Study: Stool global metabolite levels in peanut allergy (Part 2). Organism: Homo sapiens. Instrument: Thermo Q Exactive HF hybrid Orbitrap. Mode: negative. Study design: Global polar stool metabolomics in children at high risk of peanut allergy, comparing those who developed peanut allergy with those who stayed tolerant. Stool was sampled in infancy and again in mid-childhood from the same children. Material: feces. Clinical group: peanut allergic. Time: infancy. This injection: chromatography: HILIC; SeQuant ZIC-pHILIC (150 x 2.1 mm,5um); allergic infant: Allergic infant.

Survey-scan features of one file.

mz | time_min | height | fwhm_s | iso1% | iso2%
351.1126 | 7.10 | 2.9e5 | 29 | 19 | -
222.0769 | 7.10 | 2.5e5 | 35 | - | -
576.2044 | 7.10 | 9.9e4 | 30 | - | -
261.0728 | 7.10 | 7.7e4 | 39 | - | -
135.0593 | 7.10 | 7.0e4 | 13 | - | -
357.2506 | 7.10 | 6.8e4 | 30 | - | -
219.0134 | 7.10 | 5.3e4 | 10 | - | -
186.0960 | 7.10 | 5.0e4 | 8 | - | -
129.0547 | 7.10 | 5.0e4 | 10 | - | -
300.3468 | 7.10 | 4.7e4 | 21 | - | -
400.1555 | 7.10 | 4.6e4 | 10 | - | -
317.1264 | 7.10 | 4.5e4 | 30 | - | -
181.1342 | 7.10 | 4.3e4 | 15 | - | -
177.5816 | 7.13 | 3.3e5 | 16 | 17 | -
356.1714 | 7.13 | 3.1e5 | 13 | 18 | -
342.1556 | 7.13 | 2.0e5 | 38 | - | -
106.0409 | 7.13 | 1.2e5 | 10 | - | -
948.3621 | 7.13 | 9.4e4 | 30 | - | -
143.0342 | 7.13 | 8.4e4 | 62 | - | -
163.0243 | 7.13 | 8.0e4 | 23 | - | -
144.0296 | 7.13 | 7.5e4 | 5 | - | -
88.0394 | 7.13 | 6.0e4 | 31 | - | -
119.0341 | 7.13 | 5.3e4 | 11 | - | -
96.9763 | 7.13 | 4.8e4 | 27 | - | -
166.0751 | 7.13 | 4.8e4 | 16 | - | -
203.1032 | 7.16 | 2.3e5 | 39 | - | -
429.1617 | 7.16 | 2.1e5 | 10 | - | -
170.5736 | 7.16 | 2.0e5 | 24 | 16 | -
248.1137 | 7.16 | 1.3e5 | 21 | - | -
243.0981 | 7.16 | 9.6e4 | 47 | - | -
361.1264 | 7.16 | 9.5e4 | 16 | - | -
135.0582 | 7.16 | 8.5e4 | 18 | - | -
95.9791 | 7.16 | 8.4e4 | 43 | - | -
150.0659 | 7.16 | 7.8e4 | 10 | - | -
556.2253 | 7.16 | 7.8e4 | 19 | - | -
212.0561 | 7.16 | 5.4e4 | 18 | - | -
175.1020 | 7.16 | 4.3e4 | 13 | - | -
231.0618 | 7.19 | 8.0e4 | 23 | - | -
136.0274 | 7.19 | 5.4e4 | 21 | - | -
101.0233 | 7.21 | 1.8e5 | 19 | - | -
